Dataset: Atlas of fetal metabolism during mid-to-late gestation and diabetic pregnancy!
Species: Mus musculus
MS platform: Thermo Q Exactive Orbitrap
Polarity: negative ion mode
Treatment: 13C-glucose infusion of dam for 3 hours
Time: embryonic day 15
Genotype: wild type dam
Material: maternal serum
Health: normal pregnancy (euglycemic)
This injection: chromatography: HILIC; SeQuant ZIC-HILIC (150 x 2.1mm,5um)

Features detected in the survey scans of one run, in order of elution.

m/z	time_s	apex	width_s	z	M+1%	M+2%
182.9300	23	5.6e4	31	-	-	-
182.9378	26	1.0e5	20	-	-	-
167.0520	37	2.3e4	27	-	-	-
182.9559	40	8.6e4	47	-	-	-
291.0820	44	3.1e4	27	-	-	-
182.8986	50	9.8e4	24	-	-	-
183.0297	50	9.0e4	17	-	-	-
184.8944	50	3.2e4	47	-	-	-
182.9795	50	3.1e4	37	-	-	-
182.9980	50	2.8e4	44	-	-	-
165.9975	50	2.3e4	27	-	-	-
182.9905	57	1.1e5	24	-	-	-
182.9411	61	2.0e4	24	-	-	-
154.9455	64	2.2e4	61	-	-	-
182.9298	67	5.2e4	27	-	-	-
167.0520	67	2.6e4	27	-	-	-
173.9560	67	1.9e4	61	-	-	-
172.9563	71	1.7e5	65	-	-	-
165.9971	71	1.8e4	14	-	-	-
182.8988	77	7.1e4	20	-	-	-
128.9952	84	5.8e5	1440	-	-	-
77.4776	87	4.6e5	17	-	-	-
311.1409	87	4.1e5	25	-	-	-
367.3561	87	3.8e5	23	-	-	-
857.5137	87	3.4e5	17	-	-	-
547.2368	90	4.2e5	20	-	-	-
326.1459	90	4.2e5	11	-	-	-
790.5349	90	3.4e5	25	-	-	-
96.2852	90	2.8e5	17	-	-	-
70.8157	93	4.0e5	22	-	-	-
539.5016	93	3.4e5	14	-	-	-
333.1354	93	3.3e5	23	-	-	-
485.9990	93	3.0e5	25	-	-	-
546.9405	93	2.4e5	23	-	-	-
339.3247	93	2.2e5	28	-	-	-
121.5716	93	2.1e5	17	-	-	-
70.3119	93	1.9e5	22	-	-	-
267.1953	95	5.6e5	14	-	-	-
295.2262	95	5.6e5	19	-	-	-
485.2113	95	5.3e5	20	-	-	-
297.2786	95	5.2e5	16	-	-	-
483.4394	95	4.6e5	11	-	-	-
511.4703	95	4.0e5	14	-	-	-
270.2064	95	3.3e5	17	-	-	-
341.1827	95	2.5e5	19	-	-	-
637.3036	95	2.3e5	31	-	-	-
233.1533	95	2.3e5	36	-	-	-
71.0117	95	1.4e5	20	-	-	-
322.2373	98	5.5e5	25	-	-	-
283.3925	98	5.2e5	11	-	-	-
279.3587	98	5.2e5	14	-	-	-
195.1375	98	4.8e5	17	-	-	-
339.2273	98	4.6e5	22	-	-	-
281.3752	98	3.9e5	14	-	-	-
239.0584	98	3.7e5	19	-	-	-
301.2002	98	3.5e5	14	-	-	-
248.0787	98	3.4e5	11	-	-	-
249.1485	98	2.8e5	39	-	-	-
239.1278	98	2.6e5	22	-	-	-
235.1690	98	2.5e5	31	-	-	-
243.1954	101	5.6e5	17	-	-	-
278.2972	101	4.8e5	14	-	-	-
149.0227	101	4.4e5	17	-	-	-
204.1014	101	4.3e5	11	-	-	-
341.2791	101	4.1e5	19	-	-	-
209.1532	101	3.1e5	14	-	-	-
240.1594	101	3.0e5	19	-	-	-
210.1483	101	2.2e5	17	-	-	-
280.2927	103	4.4e5	14	-	-	-
412.1745	103	4.0e5	17	-	-	-
227.2882	103	3.9e5	19	-	-	-
313.2367	103	3.8e5	17	-	-	-
270.1695	103	3.6e5	11	-	-	-
429.1535	103	3.5e5	14	-	-	-
437.2646	103	3.4e5	19	-	-	-
306.2059	103	3.2e5	17	-	-	-
91.2425	103	3.1e5	22	-	-	-
309.2977	103	2.5e5	25	-	-	-
197.1167	103	2.0e5	14	-	-	-
167.1061	103	1.9e5	14	-	-	-
480.3076	106	5.7e5	25	-	-	-
165.0392	106	4.9e5	14	-	-	-
357.1695	106	4.6e5	14	-	-	-
281.1407	106	3.7e5	28	-	-	-
227.2412	106	3.5e5	22	-	-	-
295.1534	106	3.1e5	17	-	-	-
273.1333	106	2.8e5	17	-	-	-
500.2753	106	2.5e5	19	-	-	-
227.1274	106	2.4e5	20	-	-	-
476.2758	106	2.1e5	17	-	-	-
324.2167	106	2.0e5	14	-	-	-
297.1330	106	2.0e5	20	-	-	-
229.1432	106	1.6e5	25	-	-	-
244.1540	106	1.3e5	20	-	-	-
99.0435	109	5.9e5	17	-	-	-
155.0696	109	5.8e5	19	-	-	-
311.2214	109	4.2e5	14	-	-	-
185.1167	109	4.1e5	22	-	-	-
198.1120	109	3.9e5	14	-	-	-
113.0591	109	3.7e5	25	-	-	-
